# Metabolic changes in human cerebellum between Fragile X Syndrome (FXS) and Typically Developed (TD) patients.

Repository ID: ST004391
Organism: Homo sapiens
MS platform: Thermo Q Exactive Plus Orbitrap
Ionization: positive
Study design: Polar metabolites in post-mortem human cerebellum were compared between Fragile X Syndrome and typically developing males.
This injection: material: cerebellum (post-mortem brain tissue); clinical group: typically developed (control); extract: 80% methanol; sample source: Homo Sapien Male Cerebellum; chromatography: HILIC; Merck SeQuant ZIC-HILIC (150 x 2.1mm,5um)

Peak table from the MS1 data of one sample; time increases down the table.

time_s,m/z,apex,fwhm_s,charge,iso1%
366,88.078,8.7e4,7,-,-
366,244.093,3.6e4,9,-,-
366,307.165,3.5e4,15,-,-
366,107.967,2.2e4,21,-,-
366,117.066,1.9e4,18,-,-
366,112.100,1.7e4,10,-,-
367,257.113,1.3e5,15,-,-
367,112.051,5.0e4,13,-,-
367,174.113,4.6e4,26,-,-
367,150.078,4.1e4,15,-,-
367,130.061,3.3e4,12,-,-
367,167.107,3.1e4,47,-,-
367,98.985,2.9e4,26,-,-
367,198.185,2.8e4,16,-,-
367,181.122,2.3e4,26,-,-
367,184.170,1.6e4,16,-,-
369,144.066,6.1e4,13,-,-
369,234.185,3.2e4,44,-,-
369,126.091,3.1e4,29,-,-
369,140.082,2.7e4,6,-,-
369,158.992,2.2e4,28,-,-
369,370.233,2.0e4,7,-,-
370,160.060,1.3e5,12,-,-
370,212.087,8.1e4,18,-,-
370,205.118,5.0e4,15,-,-
370,154.086,3.7e4,57,-,-
370,208.133,3.0e4,51,-,-
370,424.363,2.4e4,22,-,-
370,193.118,2.3e4,10,-,-
370,199.996,2.2e4,12,-,-
370,137.946,2.0e4,7,-,-
370,209.154,2.0e4,15,-,-
370,147.065,1.6e4,12,-,-
370,122.097,1.6e4,15,-,-
371,128.954,9.8e4,28,-,-
371,144.927,7.8e4,31,-,-
371,154.913,2.7e4,16,-,-
371,87.045,2.6e4,22,-,-
371,230.113,2.1e4,7,-,-
373,152.057,2.1e5,6,-,-
373,204.134,5.6e4,16,-,-
373,180.159,3.2e4,61,-,-
373,295.129,2.6e4,19,-,-
373,211.169,2.4e4,16,-,-
373,278.898,2.4e4,18,-,-
373,278.248,2.1e4,6,-,-
373,611.184,1.9e4,13,-,-
373,231.978,1.6e4,12,-,-
374,160.901,4.6e4,15,-,-
374,340.267,4.5e4,74,-,-
374,78.956,3.1e4,26,-,-
374,252.144,2.9e4,23,-,-
374,172.112,2.9e4,29,-,-
374,184.889,2.8e4,21,-,-
374,150.113,2.5e4,41,-,-
374,201.160,2.2e4,15,-,-
374,75.056,2.1e4,12,-,-
374,196.044,1.9e4,7,-,-
374,199.170,1.8e4,10,-,-
376,191.103,8.5e4,26,-,-
376,206.083,3.6e4,16,-,-
376,284.134,3.4e4,12,-,-
376,214.180,2.5e4,38,-,-
376,212.033,2.2e4,26,-,-
376,166.123,2.2e4,15,-,-
376,192.138,2.2e4,12,-,-
376,153.102,2.1e4,12,-,-
376,168.123,2.0e4,9,-,-
376,227.086,1.6e4,10,-,-
377,261.144,4.5e4,16,-,-
377,103.087,4.3e4,60,-,-
377,256.916,3.3e4,28,-,-
377,250.927,3.1e4,47,-,-
377,201.976,3.0e4,37,-,-
377,222.962,2.5e4,29,-,-
379,246.145,5.3e4,15,-,-
379,288.228,4.1e4,13,-,-
379,146.027,3.7e4,34,-,-
379,111.044,2.8e4,48,-,-
379,178.107,2.1e4,16,-,-
380,140.107,3.2e4,37,-,-
380,150.027,3.0e4,44,-,-
380,113.104,2.8e4,32,-,-
380,136.112,2.7e4,20,-,-
380,162.983,2.6e4,37,-,-
380,195.052,2.5e4,9,-,-
380,229.118,2.0e4,12,-,-
382,148.097,1.5e5,31,-,-
382,212.109,4.0e4,23,-,-
382,373.160,3.4e4,10,-,-
382,199.011,3.0e4,32,-,-
382,190.013,2.6e4,10,-,-
382,307.997,2.4e4,9,-,-
382,156.158,2.2e4,25,-,-
382,373.994,1.8e4,13,-,-
383,160.097,9.3e4,16,-,-
383,153.041,8.1e4,12,-,-
383,197.005,6.2e4,12,-,-
383,267.059,6.0e4,13,-,-
383,227.114,5.3e4,38,-,-
383,162.907,5.3e4,125,-,-
383,187.079,2.7e4,26,-,-
383,160.181,2.5e4,22,-,-
383,158.027,2.5e4,16,-,-
385,175.023,2.0e5,12,-,-
385,631.123,1.1e5,7,-,-
385,126.055,6.4e4,38,-,-
385,198.099,6.2e4,13,-,-
385,212.978,4.2e4,12,-,-
385,255.155,3.5e4,12,-,-
385,300.195,3.2e4,20,-,-
385,231.111,3.1e4,48,-,-
385,257.074,3.0e4,9,-,-
385,73.077,2.9e4,37,-,-
385,156.007,2.7e4,26,-,-
385,230.175,2.5e4,7,-,-
385,132.150,2.4e4,20,-,-
385,402.357,2.2e4,15,-,-
386,118.090,1.1e5,9,-,-
386,190.997,1.1e5,9,-,-
386,118.082,1.0e5,7,-,-
386,166.073,7.1e4,13,-,-
386,124.087,6.5e4,44,-,-
386,273.048,4.9e4,10,-,-
386,144.065,3.8e4,13,-,-
386,160.133,3.1e4,22,-,-
386,314.171,2.9e4,13,-,-
386,232.059,2.9e4,9,-,-
386,212.128,2.5e4,12,-,-
388,260.053,2.1e5,18,-,-
388,160.108,1.5e5,41,-,-
388,162.050,1.2e5,13,-,-
388,313.067,1.1e5,12,-,-
388,212.085,1.0e5,87,-,-
388,171.033,8.2e4,13,-,-
388,133.134,5.7e4,38,-,-
388,74.095,5.5e4,48,-,-
388,122.077,4.6e4,23,-,-
388,134.081,4.5e4,16,-,-
388,315.062,4.5e4,10,-,-
388,175.071,4.0e4,10,-,-
388,488.394,3.9e4,13,-,-
388,123.078,3.8e4,50,-,-
388,216.123,3.4e4,29,-,-
388,114.980,3.0e4,18,-,-
388,489.361,2.7e4,10,-,-
388,126.103,2.6e4,45,-,-
388,686.200,2.4e4,13,-,-
388,123.081,2.1e4,13,-,-
388,198.124,2.0e4,19,-,-
388,156.977,1.9e4,12,-,-
389,291.085,1.3e5,12,-,-
389,212.087,9.1e4,31,-,-
389,288.203,7.0e4,19,-,-
389,293.080,6.1e4,10,-,-
389,266.013,5.3e4,23,-,-
389,257.057,4.9e4,12,-,-
389,524.155,3.7e4,12,-,-
389,122.096,2.7e4,15,-,-
389,127.050,2.5e4,12,-,-
391,238.074,5.6e4,15,-,-
391,193.095,3.5e4,23,-,-
391,392.287,2.6e4,7,-,-
391,145.170,2.5e4,40,-,-
391,166.032,2.1e4,6,-,-
391,133.101,1.8e4,15,-,-
391,84.064,1.7e4,9,-,-
392,147.047,9.2e4,13,-,-
392,164.074,7.2e4,12,-,-
392,88.079,3.8e4,13,-,-
392,155.011,2.6e4,7,-,-
392,244.094,1.8e4,7,-,-
393,257.124,6.6e4,18,-,-
393,205.101,5.4e4,12,-,-
393,224.113,3.7e4,39,-,-
393,255.025,3.6e4,19,-,-
393,83.050,2.5e4,13,-,-
393,221.113,2.3e4,16,-,-
393,206.083,2.3e4,12,-,-
393,177.087,2.2e4,9,-,-
393,202.043,2.1e4,12,-,-
395,246.108,8.0e4,15,-,-
395,187.071,5.0e4,10,-,-
395,155.107,3.6e4,7,-,-
395,181.014,3.5e4,99,-,-
395,180.102,2.8e4,60,-,-
395,424.363,2.7e4,13,-,-
395,576.465,2.5e4,15,-,-
396,152.057,1.2e5,15,-,-
396,306.081,5.4e4,17,-,-
396,74.100,4.7e4,19,-,-
396,75.056,2.7e4,71,-,-
396,125.038,2.0e4,9,-,-
398,284.099,1.7e5,13,-,-
398,154.134,3.8e4,51,-,-
398,353.207,3.8e4,58,-,-
398,182.104,3.4e4,10,-,-
398,156.102,3.3e4,9,-,-
398,97.040,3.1e4,12,-,-
398,176.143,2.0e4,10,-,-
399,270.144,7.4e4,26,-,-
399,125.082,3.8e4,54,-,-
399,205.086,3.7e4,31,-,-
399,221.074,3.5e4,69,-,-
399,78.956,3.3e4,10,-,-
399,252.144,3.3e4,7,-,-
399,200.128,2.9e4,15,-,-
401,260.197,8.1e4,23,-,-
401,322.055,7.4e4,16,-,-
401,159.989,3.1e4,50,-,-
402,96.081,2.2e5,82,-,-
402,663.452,4.4e4,10,-,-
402,225.196,3.9e4,95,-,-
402,304.175,3.9e4,69,-,-
404,156.042,1.3e5,10,-,-
404,154.026,1.1e5,10,-,-
404,256.039,6.9e4,14,-,-
404,79.042,5.2e4,20,-,-
405,169.017,1.6e5,14,-,-
405,254.043,1.4e5,12,-,-
405,160.034,1.4e5,13,-,-
405,176.128,9.4e4,16,-,-
405,146.092,6.5e4,13,-,-
405,134.081,6.2e4,23,-,-
405,182.009,5.4e4,19,-,-
405,265.104,3.2e4,86,-,-
405,219.174,3.1e4,53,-,-
407,231.134,1.3e5,12,-,-
407,138.053,1.2e5,10,-,-
407,309.035,9.5e4,10,-,-
407,212.105,8.8e4,79,-,-
407,287.053,7.8e4,10,-,-
407,752.513,7.7e4,23,-,-
407,176.009,6.4e4,6,-,-
407,109.076,5.5e4,41,-,-
407,272.258,3.1e4,12,-,-
407,334.002,3.1e4,17,-,-
408,251.054,2.0e5,16,-,-
408,708.486,1.2e5,86,1,40
408,255.041,5.7e4,10,-,-
408,215.139,4.8e4,14,-,-
408,337.178,4.5e4,12,-,-
408,120.102,4.3e4,77,-,-
408,186.185,4.1e4,114,-,-
408,251.048,3.9e4,13,-,-
408,147.076,3.8e4,22,-,-
408,172.112,3.4e4,38,-,-
409,98.060,6.7e4,12,-,-
409,112.018,5.0e4,52,-,-
409,126.092,4.7e4,26,-,-
409,98.072,4.2e4,106,-,-
409,489.360,3.2e4,20,-,-
411,160.097,1.5e5,15,-,-
411,247.129,1.3e5,15,-,-
411,461.138,7.1e4,17,-,-
411,353.064,6.3e4,9,-,-
411,375.046,6.1e4,10,-,-
411,89.060,3.6e4,19,-,-
412,198.089,1.8e5,10,-,-
412,252.049,1.7e5,20,-,-
412,172.133,1.2e5,16,-,-
412,211.105,1.1e5,12,-,-
412,95.050,1.1e5,15,-,-
412,84.081,9.2e4,14,-,-
412,227.079,7.8e4,12,-,-
412,209.069,5.6e4,16,-,-
412,235.027,4.4e4,12,-,-
412,230.248,4.1e4,82,-,-
412,259.037,3.9e4,9,-,-
412,89.073,3.7e4,41,-,-
412,73.077,3.6e4,14,-,-
412,753.518,3.0e4,38,-,-
412,381.079,2.8e4,15,-,-
412,300.202,2.6e4,10,-,-
414,91.055,2.2e5,13,-,-
414,226.045,1.9e5,13,-,-
414,320.054,1.2e5,13,-,-
414,118.065,1.2e5,19,-,-
414,273.108,1.1e5,16,-,-
414,445.164,1.1e5,22,-,-
414,279.027,6.2e4,17,-,-
414,193.095,5.6e4,10,-,-
414,232.170,4.5e4,61,-,-
414,576.193,2.7e4,10,-,-
415,130.032,5.3e4,63,-,-
415,322.049,5.3e4,10,-,-
415,255.155,5.1e4,15,-,-
415,441.056,3.5e4,6,-,-
415,149.060,3.0e4,58,-,-
415,146.165,2.8e4,15,-,-
415,200.128,2.4e4,10,-,-
417,224.059,9.2e4,12,-,-
417,122.086,4.0e4,26,-,-
417,114.105,3.6e4,55,-,-
417,155.118,3.5e4,19,-,-
417,182.104,2.9e4,17,-,-
417,277.993,2.5e4,9,-,-
417,143.118,2.3e4,13,-,-
418,212.084,8.9e4,10,-,-
418,307.065,4.6e4,12,-,-
418,175.058,3.3e4,7,-,-
418,116.127,3.2e4,38,-,-
418,180.067,3.1e4,16,-,-
418,323.039,2.8e4,12,-,-
418,113.104,2.8e4,10,-,-
418,204.123,1.8e4,7,-,-
420,290.160,1.5e5,10,-,-
420,212.105,8.6e4,31,-,-
420,319.113,8.5e4,13,-,-
420,99.056,4.4e4,60,-,-
420,230.113,4.2e4,15,-,-
420,176.092,3.5e4,12,-,-
420,302.160,3.3e4,10,-,-
420,212.109,2.9e4,7,-,-
420,187.108,2.4e4,9,-,-
421,134.081,1.4e5,12,-,-
421,218.113,1.2e5,16,-,-
421,98.097,1.0e5,64,-,-
421,330.141,6.5e4,9,-,-
421,261.144,5.8e4,22,-,-
421,143.081,5.6e4,25,-,-
421,126.128,3.5e4,13,-,-
421,334.172,3.2e4,20,-,-
421,180.102,3.0e4,12,-,-
423,276.144,2.1e5,13,-,-
423,153.041,9.9e4,12,-,-
423,285.083,8.4e4,12,-,-
423,161.092,4.7e4,9,-,-
423,228.123,2.5e4,7,-,-
423,200.201,2.0e4,9,-,-
424,144.927,9.9e4,12,-,-
424,177.087,7.7e4,20,-,-
424,262.128,5.5e4,19,-,-
424,115.954,5.1e4,41,-,-
424,144.065,4.8e4,9,-,-
424,186.149,3.6e4,16,-,-
424,154.087,3.4e4,60,-,-
424,159.989,3.4e4,17,-,-
424,180.159,3.1e4,17,-,-
424,160.181,2.1e4,9,-,-
425,204.087,2.0e5,22,1,10
425,162.089,8.8e4,16,-,-
425,399.250,5.1e4,32,-,-
425,184.889,2.7e4,7,-,-
425,142.098,2.7e4,53,-,-
425,214.180,2.7e4,15,-,-
427,123.055,2.1e5,15,-,-
427,224.128,1.0e5,192,-,-
427,201.123,9.6e4,10,-,-
427,186.076,6.8e4,25,-,-
427,74.094,5.4e4,13,-,-
427,222.962,4.8e4,32,-,-
427,307.948,3.9e4,13,-,-
427,126.055,3.2e4,29,-,-
427,199.996,2.6e4,15,-,-
427,270.169,2.2e4,13,-,-
427,150.091,2.0e4,16,-,-
428,144.927,1.2e5,20,-,-
428,162.133,1.2e5,7,-,-
428,138.055,6.4e4,35,-,-
428,135.081,6.1e4,124,-,-
428,159.987,5.7e4,7,-,-
428,124.087,5.4e4,25,-,-
428,112.095,4.4e4,61,-,-
428,154.912,3.5e4,23,-,-
428,381.150,3.5e4,20,-,-
428,285.181,3.3e4,45,-,-
428,100.051,3.1e4,58,-,-
428,308.007,3.1e4,13,-,-
428,112.100,2.5e4,17,-,-
430,200.013,9.7e4,19,-,-
430,217.154,9.4e4,12,-,-
430,248.124,6.9e4,19,-,-
430,279.101,6.1e4,38,-,-
430,130.106,5.8e4,6,-,-
430,256.916,5.6e4,20,-,-
430,221.074,4.6e4,13,-,-
430,252.144,4.4e4,61,-,-
430,157.984,3.8e4,32,-,-
430,124.041,3.2e4,31,-,-
430,97.040,3.0e4,16,-,-
430,216.123,2.8e4,13,-,-
430,107.967,2.6e4,15,-,-
430,209.154,2.5e4,19,-,-
431,198.017,1.5e5,104,-,-
431,103.039,1.1e5,10,-,-
431,183.160,5.8e4,38,-,-
431,429.279,5.2e4,60,-,-
431,684.202,5.1e4,22,-,-
431,309.041,4.8e4,19,-,-
431,94.066,4.7e4,29,-,-
431,144.065,4.7e4,9,-,-
431,155.997,4.2e4,31,-,-
431,531.407,4.2e4,16,-,-
431,663.452,4.1e4,15,-,-
431,371.113,4.1e4,10,-,-
431,174.007,4.0e4,28,-,-
431,128.071,3.6e4,58,-,-
431,278.898,3.5e4,25,-,-
431,250.927,3.3e4,29,-,-
